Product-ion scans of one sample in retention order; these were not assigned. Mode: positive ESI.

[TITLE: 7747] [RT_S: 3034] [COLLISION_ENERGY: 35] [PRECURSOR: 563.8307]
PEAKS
382.6821=20 392.0910=35
503.8182=66 511.5256=56
521.0305=27 544.6981=25
546.0595=100 547.3134=77

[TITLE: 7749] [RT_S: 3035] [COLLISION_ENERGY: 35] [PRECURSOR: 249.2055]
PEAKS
106.9461=2 117.1225=7
121.1329=2 133.0076=3
154.8426=2 158.8065=1
172.8695=100 174.8980=6
179.1326=3 190.8480=3
213.1120=5 221.0829=2
231.1077=12

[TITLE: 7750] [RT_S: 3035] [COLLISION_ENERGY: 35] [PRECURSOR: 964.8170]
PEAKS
348.2477=55 835.0309=100

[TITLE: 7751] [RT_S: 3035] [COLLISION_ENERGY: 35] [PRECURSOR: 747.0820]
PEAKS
199.2950=71 384.7149=32
579.5771=100 708.9127=32

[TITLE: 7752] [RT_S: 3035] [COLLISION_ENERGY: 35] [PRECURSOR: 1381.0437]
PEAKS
1140.2162=100

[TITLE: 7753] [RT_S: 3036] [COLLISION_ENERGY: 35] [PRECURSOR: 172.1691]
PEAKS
130.8349=100 153.9408=46
155.1641=5

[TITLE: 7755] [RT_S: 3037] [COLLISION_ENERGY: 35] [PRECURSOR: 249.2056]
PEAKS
100.9742=3 114.8411=25
116.9021=4 158.9861=3
161.2082=1 172.9924=100
174.8562=7 189.1008=2
203.0751=10 214.0526=2
221.2563=2 231.0880=10
231.8618=2 240.1090=3

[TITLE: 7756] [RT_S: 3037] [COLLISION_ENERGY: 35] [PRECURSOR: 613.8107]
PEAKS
481.4884=22 509.8240=100
524.4619=87 534.3984=69
552.9827=76 568.1577=33
596.1923=17

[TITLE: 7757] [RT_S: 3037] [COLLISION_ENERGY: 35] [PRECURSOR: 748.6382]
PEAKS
411.1872=26 513.7751=93
686.8079=24 691.1273=56
704.3579=10 707.9416=37
709.1691=26 709.9109=42
721.6185=10 726.7468=57
740.4739=100

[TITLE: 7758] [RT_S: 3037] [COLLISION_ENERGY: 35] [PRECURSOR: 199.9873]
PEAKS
66.9929=1 87.0692=1
97.0386=3 120.8556=2
142.8249=1 158.9786=100
182.0656=7 183.0351=4

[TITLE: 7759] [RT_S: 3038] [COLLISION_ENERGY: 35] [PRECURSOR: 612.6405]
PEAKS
267.2071=11 500.4008=41
531.1945=14 548.9797=13
569.8697=46 576.1429=55
586.7047=10 590.6089=11
593.9536=100 595.2312=11
603.6747=76

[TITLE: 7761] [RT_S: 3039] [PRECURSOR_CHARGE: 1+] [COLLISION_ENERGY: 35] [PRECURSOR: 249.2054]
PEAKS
100.8881=6 114.8462=27
116.8929=8 125.0322=1
127.0592=1 132.9708=2
172.8833=100 175.2220=1
195.0847=1 203.1287=4
219.9639=1 231.0018=17
237.0422=1

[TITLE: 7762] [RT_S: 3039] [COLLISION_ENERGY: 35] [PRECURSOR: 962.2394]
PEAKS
910.0277=100 925.4222=39

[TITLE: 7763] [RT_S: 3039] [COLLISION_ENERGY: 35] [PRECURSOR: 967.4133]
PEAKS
747.8414=100

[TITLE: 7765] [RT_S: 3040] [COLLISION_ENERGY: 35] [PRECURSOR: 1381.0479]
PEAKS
463.2676=100

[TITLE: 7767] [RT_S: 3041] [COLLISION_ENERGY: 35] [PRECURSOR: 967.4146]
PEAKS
580.6629=11 908.2632=18
927.2533=100

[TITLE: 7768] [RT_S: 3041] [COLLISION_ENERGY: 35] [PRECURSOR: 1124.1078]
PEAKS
767.8718=6 778.3820=14
791.8832=34 830.3937=15
879.3629=18 891.1986=24
892.2842=11 992.1610=100
1013.7747=6 1068.6279=17
1105.3611=11 1115.8550=22

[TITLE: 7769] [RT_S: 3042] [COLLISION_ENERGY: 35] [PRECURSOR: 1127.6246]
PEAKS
721.1765=42 996.3473=100
1032.9323=28 1075.8203=75
1115.4996=56

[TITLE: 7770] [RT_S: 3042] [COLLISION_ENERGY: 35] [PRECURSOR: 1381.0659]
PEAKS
1357.6738=100

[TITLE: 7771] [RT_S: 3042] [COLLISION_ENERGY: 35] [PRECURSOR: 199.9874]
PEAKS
80.9384=2 83.8931=2
129.0353=2 158.2003=8
158.9509=100 173.0371=1
182.1420=3 187.0166=2

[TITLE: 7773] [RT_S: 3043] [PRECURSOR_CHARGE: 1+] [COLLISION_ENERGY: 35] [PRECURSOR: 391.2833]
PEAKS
149.0401=100 149.8462=14
167.0272=47 167.8696=11
169.0849=7 205.2326=6
230.8330=15 260.7247=22
262.0885=21 278.8774=21
280.2726=14 338.9821=7
351.2764=6 374.0959=39

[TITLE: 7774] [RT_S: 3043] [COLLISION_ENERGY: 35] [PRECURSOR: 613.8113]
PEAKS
316.3384=100 369.3916=18
517.9153=12 521.0281=17
575.6542=26 576.6273=52
584.7645=52 595.1669=40
595.8384=28 596.4627=47

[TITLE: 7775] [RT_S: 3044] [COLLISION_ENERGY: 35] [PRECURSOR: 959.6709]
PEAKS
392.4707=56 697.2451=100

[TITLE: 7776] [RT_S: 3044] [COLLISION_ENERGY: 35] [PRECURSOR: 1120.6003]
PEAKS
444.7495=35 721.4540=24
890.1526=77 990.3219=100
1024.0530=69

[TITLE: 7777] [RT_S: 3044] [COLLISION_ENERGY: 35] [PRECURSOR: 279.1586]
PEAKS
94.8990=3 108.8993=3
123.1396=3 149.0601=6
150.9816=2 161.0333=2
166.8737=12 204.9278=100
218.1305=2 233.1349=8
235.0392=7 247.7839=4
261.2079=30 269.2526=6

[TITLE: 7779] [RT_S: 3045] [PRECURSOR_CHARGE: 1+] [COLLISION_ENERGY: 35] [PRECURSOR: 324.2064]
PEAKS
212.1526=1 213.9933=1
268.1686=100

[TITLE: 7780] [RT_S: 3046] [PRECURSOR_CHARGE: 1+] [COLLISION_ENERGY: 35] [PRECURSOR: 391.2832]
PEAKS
132.8326=13 148.8835=12
150.0489=100 168.1323=31
188.9132=35 247.2511=14
260.7242=12 261.7969=73
279.8572=12 297.3100=17
326.9951=42 340.7114=31
357.2148=16 374.8792=14

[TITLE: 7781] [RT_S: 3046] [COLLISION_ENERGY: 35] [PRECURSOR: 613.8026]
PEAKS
199.2304=40 457.1713=77
551.9925=100 569.0329=70
595.2245=82 597.0144=44

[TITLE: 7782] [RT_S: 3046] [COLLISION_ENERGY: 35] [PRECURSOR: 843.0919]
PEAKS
368.2957=100 706.8173=69
761.8365=40 835.9854=27

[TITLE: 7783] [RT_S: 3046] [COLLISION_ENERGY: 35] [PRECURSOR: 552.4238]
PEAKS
162.9444=64 187.9248=40
366.2285=95 445.2612=98
462.9854=62 465.2958=74
493.8755=43 512.0615=38
515.8654=76 534.9025=100

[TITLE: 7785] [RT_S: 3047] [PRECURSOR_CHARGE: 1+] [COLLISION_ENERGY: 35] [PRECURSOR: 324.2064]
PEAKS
212.1351=3 268.1376=100

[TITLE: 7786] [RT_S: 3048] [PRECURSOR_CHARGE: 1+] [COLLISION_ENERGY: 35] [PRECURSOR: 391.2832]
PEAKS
149.0074=100 149.8725=65
166.9152=35 167.9378=31
238.8049=13 259.9805=30
261.0047=30 278.8734=32
279.9781=70 324.8584=16
333.0582=13 361.1949=22
375.0869=21 382.9892=23

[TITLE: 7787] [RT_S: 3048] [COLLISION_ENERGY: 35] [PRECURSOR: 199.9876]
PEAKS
70.9401=14 83.9348=13
96.1090=86 97.0470=61
98.0272=48 107.9801=83
112.0621=100 115.0967=12
169.9478=14 179.0186=40
182.1419=75 182.9225=21

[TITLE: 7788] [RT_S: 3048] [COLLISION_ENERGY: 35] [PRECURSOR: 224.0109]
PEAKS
147.0227=2 152.8398=5
165.0200=2 178.1361=3
180.1019=2 182.9133=100
196.1797=2 200.8562=1
205.9898=8 207.1225=40

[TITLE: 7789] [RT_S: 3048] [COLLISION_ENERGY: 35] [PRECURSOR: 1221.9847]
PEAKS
566.2251=13 635.7360=10
666.1580=9 779.5363=6
866.0612=11 877.9163=19
879.1508=7 890.0607=10
977.9347=43 990.0632=43
1070.0510=12 1090.0436=100
1091.2183=36

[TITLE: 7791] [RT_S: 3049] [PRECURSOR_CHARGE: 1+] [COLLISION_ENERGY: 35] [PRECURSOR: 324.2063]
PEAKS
212.0698=2 268.2246=100
306.1876=1

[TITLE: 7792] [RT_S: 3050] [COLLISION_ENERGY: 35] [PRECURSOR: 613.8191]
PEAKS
306.8651=37 358.0942=100
568.1268=31 575.1166=17
585.8412=18 595.2189=27
596.2836=78 598.3373=23
605.4646=35

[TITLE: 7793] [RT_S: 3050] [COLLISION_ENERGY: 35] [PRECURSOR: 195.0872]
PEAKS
89.0657=1 109.8574=3
132.9906=6 138.0454=100
150.9019=1 153.8902=10
163.0316=2

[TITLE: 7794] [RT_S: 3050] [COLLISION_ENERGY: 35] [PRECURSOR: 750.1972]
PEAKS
629.1228=39 729.4908=100

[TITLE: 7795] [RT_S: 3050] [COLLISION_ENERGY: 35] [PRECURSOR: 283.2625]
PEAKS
108.9996=25 122.8756=16
135.0466=8 165.0908=10
177.2225=10 198.9298=10
209.1652=13 213.2410=7
223.1337=9 237.0212=11
239.0475=17 241.2163=21
247.2697=40 265.0136=100

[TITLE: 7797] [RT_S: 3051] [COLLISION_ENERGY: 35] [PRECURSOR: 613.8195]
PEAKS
286.9204=10 298.2347=43
343.0092=13 413.4658=5
483.1260=24 529.4507=50
567.9304=19 572.9826=33
586.9043=58 594.1168=100
604.6855=60

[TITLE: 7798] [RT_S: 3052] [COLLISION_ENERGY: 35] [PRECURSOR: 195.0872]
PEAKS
120.9406=1 133.0677=6
137.9308=100 150.9660=10
153.9564=10 159.1407=1
166.9496=2 176.9492=4

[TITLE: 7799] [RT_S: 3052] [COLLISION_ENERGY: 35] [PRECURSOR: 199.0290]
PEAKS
80.9912=13 82.9883=22
92.9573=16 94.9630=14
96.9467=24 100.0611=12
107.1388=8 110.9647=14
120.9858=19 135.1500=11
157.8819=100 163.1265=12
180.1928=15 181.1191=49

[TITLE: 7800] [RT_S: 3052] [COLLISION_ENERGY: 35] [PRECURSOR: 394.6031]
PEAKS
171.9164=63 223.0985=23
295.2171=19 341.3736=12
349.2619=100 353.0763=49
353.7082=9 363.1270=15
365.9868=17 376.4541=25
377.0804=58 377.7112=16
380.1405=26 385.1428=23

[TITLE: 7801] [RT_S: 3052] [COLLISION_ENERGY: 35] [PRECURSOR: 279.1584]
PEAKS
146.8356=6 149.0519=10
166.9759=12 175.0677=1
203.8826=14 204.7769=100
251.0956=13 261.1921=31

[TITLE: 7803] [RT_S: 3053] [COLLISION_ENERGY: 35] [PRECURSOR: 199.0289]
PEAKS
68.8837=7 80.9369=9
83.0448=9 94.9669=5
96.9993=12 100.0494=7
106.9659=10 111.0181=11
113.9985=8 121.0053=6
128.0237=5 157.9855=100
163.1142=6 181.1750=26

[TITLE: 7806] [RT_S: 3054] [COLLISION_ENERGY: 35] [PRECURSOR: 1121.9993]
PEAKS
550.7129=3 757.8929=6
765.9438=4 778.0092=17
870.3730=7 878.0640=43
879.1130=11 889.8988=65
891.1949=15 990.1636=100
991.2937=46 1028.3022=11
1122.0048=83

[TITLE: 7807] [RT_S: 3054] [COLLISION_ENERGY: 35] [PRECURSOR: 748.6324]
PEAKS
689.0341=68 702.1156=66
702.9877=87 730.0030=100

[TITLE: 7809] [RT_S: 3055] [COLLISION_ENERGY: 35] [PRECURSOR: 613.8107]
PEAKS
357.9464=43 446.2444=68
501.8364=62 554.3513=29
567.7596=17 576.7826=29
586.8949=34 590.5384=100
600.1086=37 607.0516=48

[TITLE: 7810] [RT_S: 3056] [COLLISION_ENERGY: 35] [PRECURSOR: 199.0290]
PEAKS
82.9235=4 84.9447=6
92.9286=5 93.9819=3
94.8623=5 96.9218=10
107.1234=7 122.0591=5
128.0544=9 135.0934=6
152.9691=6 157.8994=100
162.9940=7 181.0438=15

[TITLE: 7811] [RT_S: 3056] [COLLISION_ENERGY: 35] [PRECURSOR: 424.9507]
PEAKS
273.0802=9 277.0669=8
281.3196=28 321.8452=18
328.1136=8 364.0683=13
375.7939=7 381.8460=4
383.1481=25 384.1848=18
389.1391=53 401.6572=9
406.1728=40 407.1656=100

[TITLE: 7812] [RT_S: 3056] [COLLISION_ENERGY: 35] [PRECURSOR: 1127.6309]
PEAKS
992.2449=20 1091.9706=100

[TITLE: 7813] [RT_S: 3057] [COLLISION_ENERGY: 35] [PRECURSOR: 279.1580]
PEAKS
113.1136=4 148.8742=20
181.0385=3 205.1181=100
216.9326=7 221.1068=4
235.2855=3 243.1205=5
259.0430=15 261.0699=6

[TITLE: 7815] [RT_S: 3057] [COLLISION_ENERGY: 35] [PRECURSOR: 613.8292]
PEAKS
411.9133=19 451.4072=30
468.2479=24 469.3568=5
497.1033=29 520.8200=21
570.9998=26 592.4609=100

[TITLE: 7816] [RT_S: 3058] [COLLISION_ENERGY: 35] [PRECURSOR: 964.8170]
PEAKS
559.6926=87 897.2242=100
900.6334=71 944.7690=40
946.3416=52 946.9707=34

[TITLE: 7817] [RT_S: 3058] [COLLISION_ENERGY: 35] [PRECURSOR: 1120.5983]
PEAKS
483.7037=53 759.9549=34
765.9349=100 923.9612=38
990.1735=68 1065.9993=30
1077.5099=64 1101.2554=62
1111.9230=77

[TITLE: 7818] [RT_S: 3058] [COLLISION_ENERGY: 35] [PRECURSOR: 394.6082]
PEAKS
168.1089=24 178.9835=7
267.9146=18 293.3370=8
336.1504=13 358.2361=12
366.1606=9 376.3019=11
377.4468=100

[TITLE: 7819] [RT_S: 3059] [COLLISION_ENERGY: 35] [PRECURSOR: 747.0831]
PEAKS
550.8705=44 572.0937=55
609.5591=60 611.1850=17
616.7702=41 667.5314=43
711.0750=100 719.6090=82
727.1996=88 737.6343=85

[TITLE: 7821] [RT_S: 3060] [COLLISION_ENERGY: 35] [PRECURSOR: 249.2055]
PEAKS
114.8797=29 140.9843=1
159.1309=4 161.1170=6
172.9523=100 193.1624=1
202.9144=2 208.2249=1
213.0949=1 230.9340=7

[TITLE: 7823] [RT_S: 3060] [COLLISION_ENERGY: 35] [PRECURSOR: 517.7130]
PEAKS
176.9535=100 472.4910=83
491.3522=29

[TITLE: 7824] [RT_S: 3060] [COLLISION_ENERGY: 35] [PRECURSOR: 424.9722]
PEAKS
184.9705=26 213.1058=93
219.2211=27 235.2150=26
310.9365=43 321.6583=63
366.4006=21 378.1811=49
381.4590=78 384.1252=44
401.9894=18 406.6868=100
407.4134=92 415.8522=84

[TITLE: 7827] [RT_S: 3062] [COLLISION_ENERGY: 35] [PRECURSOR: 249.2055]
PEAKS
101.1076=10 114.8699=21
135.1192=1 165.0036=2
172.8730=100 174.9176=10
203.1897=11 207.2418=1
213.0416=4 231.1077=12

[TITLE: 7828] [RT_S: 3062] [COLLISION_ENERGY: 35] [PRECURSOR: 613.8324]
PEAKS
255.7482=29 550.2028=11
595.8325=100

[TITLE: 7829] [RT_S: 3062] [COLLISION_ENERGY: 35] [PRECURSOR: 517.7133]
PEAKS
195.1732=10 210.0895=19
211.9776=20 299.0812=10
496.8206=7 499.4069=100
500.9647=9

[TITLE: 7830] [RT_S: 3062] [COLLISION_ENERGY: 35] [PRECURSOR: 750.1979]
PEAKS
233.7776=39 295.7733=25
303.2819=100 654.7635=45
689.6480=49 713.9742=45
731.4926=40

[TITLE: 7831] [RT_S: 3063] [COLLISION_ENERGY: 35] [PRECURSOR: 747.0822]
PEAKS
277.4175=81 494.5657=44
554.2199=100

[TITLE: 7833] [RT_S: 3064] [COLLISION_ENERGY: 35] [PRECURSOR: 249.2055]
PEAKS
101.0516=5 116.8649=5
132.9415=2 172.9093=100
173.9678=1 174.9018=8
191.0004=2 193.0463=3
203.1006=3 207.8946=2
231.0999=15

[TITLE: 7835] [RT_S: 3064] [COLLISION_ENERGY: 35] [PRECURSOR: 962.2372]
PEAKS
666.0312=36 791.6844=26
944.0506=100 958.4544=25

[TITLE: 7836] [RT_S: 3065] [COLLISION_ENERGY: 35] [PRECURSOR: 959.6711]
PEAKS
416.2449=26 770.0162=30
814.2953=31 815.0439=56
857.5571=45 904.4219=18
913.1891=46 941.4973=100

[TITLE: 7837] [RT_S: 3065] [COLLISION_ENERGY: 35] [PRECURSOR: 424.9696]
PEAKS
159.0855=11 255.1538=14
277.1022=6 318.9524=9
328.2452=9 368.0883=13
369.1293=8 378.0357=7
380.4339=12 382.7296=18
383.3672=19 403.9023=11
406.2057=41 407.2020=100

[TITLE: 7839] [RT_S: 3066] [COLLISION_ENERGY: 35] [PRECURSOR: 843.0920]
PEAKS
659.9400=92 703.4061=63
781.6666=93 833.2859=100

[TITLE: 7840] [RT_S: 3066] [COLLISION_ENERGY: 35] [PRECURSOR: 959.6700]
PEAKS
417.4180=100

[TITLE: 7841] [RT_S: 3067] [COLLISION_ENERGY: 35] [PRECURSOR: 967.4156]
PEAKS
696.0527=7 923.0656=9
937.1357=26 956.1161=100
958.5618=19

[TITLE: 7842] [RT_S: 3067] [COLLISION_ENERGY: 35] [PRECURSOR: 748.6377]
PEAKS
610.0908=100 623.4035=46
702.4515=65 720.8483=43
730.5984=64 731.4876=58

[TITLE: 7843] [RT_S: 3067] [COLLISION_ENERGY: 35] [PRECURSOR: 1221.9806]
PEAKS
666.1847=7 746.0181=6
766.1899=12 878.1199=21
879.2338=12 890.0332=8
969.7128=14 977.8345=26
990.0725=59 1028.9458=5
1069.8795=13 1090.1233=100
1090.8817=5 1217.0325=5

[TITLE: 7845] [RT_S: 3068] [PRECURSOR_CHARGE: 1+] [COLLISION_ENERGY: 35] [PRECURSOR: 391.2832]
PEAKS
148.9587=100 150.0947=38
166.9754=58 221.1474=20
260.1611=20 261.9249=15
273.0647=13 279.0462=24
279.9353=35 343.2678=29
356.8548=28 372.3331=21
374.1963=55 383.1391=20

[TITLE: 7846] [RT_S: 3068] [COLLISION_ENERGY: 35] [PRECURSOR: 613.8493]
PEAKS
389.0408=100 594.2283=69
596.4890=26

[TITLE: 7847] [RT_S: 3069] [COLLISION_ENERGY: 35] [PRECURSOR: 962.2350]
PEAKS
926.8936=100

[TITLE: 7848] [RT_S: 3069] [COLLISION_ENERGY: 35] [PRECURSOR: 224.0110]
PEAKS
180.0003=1 182.9596=100
200.8284=7 206.2160=5
207.1334=24

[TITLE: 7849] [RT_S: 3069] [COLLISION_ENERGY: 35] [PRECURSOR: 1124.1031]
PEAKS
746.0537=24 779.0524=17
790.6044=18 880.3306=20
992.0221=34 1114.9709=100

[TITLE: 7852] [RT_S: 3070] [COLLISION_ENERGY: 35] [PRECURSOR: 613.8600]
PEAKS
378.7418=43 568.2006=71
576.9487=25 605.1166=100

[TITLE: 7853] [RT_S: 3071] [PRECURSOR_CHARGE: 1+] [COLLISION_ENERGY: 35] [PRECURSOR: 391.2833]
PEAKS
149.0536=100 150.1208=18
166.9482=28 169.1779=7
175.1775=6 253.1397=8
279.0282=19 279.9008=8
301.0148=10 318.0291=16
325.3319=6 356.9770=10
374.1176=6 383.2225=10

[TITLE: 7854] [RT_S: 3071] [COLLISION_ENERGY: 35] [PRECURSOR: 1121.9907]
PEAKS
556.2937=5 645.9492=5
655.1281=6 766.8630=6
777.9416=13 790.1158=12
877.8258=23 879.1278=10
890.0525=22 891.2184=18
990.1490=100 990.9374=12
1051.7279=6 1090.1251=11

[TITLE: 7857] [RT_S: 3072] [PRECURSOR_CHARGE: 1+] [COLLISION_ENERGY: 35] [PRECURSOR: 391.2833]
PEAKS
149.0112=100 149.9459=34
166.8884=21 167.8731=9
261.3239=15 279.0311=10
280.1059=40 293.0967=8
329.0170=13 356.9189=22
361.7043=14 375.1785=9
377.6548=11 383.0624=9

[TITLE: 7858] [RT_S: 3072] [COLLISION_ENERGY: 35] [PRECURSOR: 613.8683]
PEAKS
381.3859=18 412.8918=40
542.8751=19 587.1147=100
604.4711=97

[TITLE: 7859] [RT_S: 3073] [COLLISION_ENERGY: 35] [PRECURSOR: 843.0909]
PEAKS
257.1426=16 619.0735=69
647.6537=100 659.5354=19
704.8797=35 734.7286=19
737.0528=19 815.0685=22

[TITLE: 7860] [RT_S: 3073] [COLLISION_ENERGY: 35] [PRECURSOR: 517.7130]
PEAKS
471.7270=100 499.1176=45

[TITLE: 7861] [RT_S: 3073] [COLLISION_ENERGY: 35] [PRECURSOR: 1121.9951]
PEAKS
666.3558=5 667.6123=9
693.9803=4 766.1137=7
778.0239=22 790.2739=10
866.5084=5 878.1370=25
879.2545=5 890.2289=46
890.8820=6 990.1350=100
991.2112=12 1115.2344=11

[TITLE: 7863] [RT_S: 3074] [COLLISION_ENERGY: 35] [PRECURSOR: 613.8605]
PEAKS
501.4409=35 538.9418=100

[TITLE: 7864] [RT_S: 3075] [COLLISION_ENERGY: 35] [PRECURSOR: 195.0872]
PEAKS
133.0811=9 135.0947=7
137.9583=100 148.9997=9
177.1007=14 177.9408=2

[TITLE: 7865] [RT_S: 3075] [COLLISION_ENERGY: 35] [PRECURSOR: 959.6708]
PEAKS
577.3668=21 941.1557=100

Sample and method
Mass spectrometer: LTQ-FT (Thermo Fisher Scientific)
This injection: blank or medium control
Data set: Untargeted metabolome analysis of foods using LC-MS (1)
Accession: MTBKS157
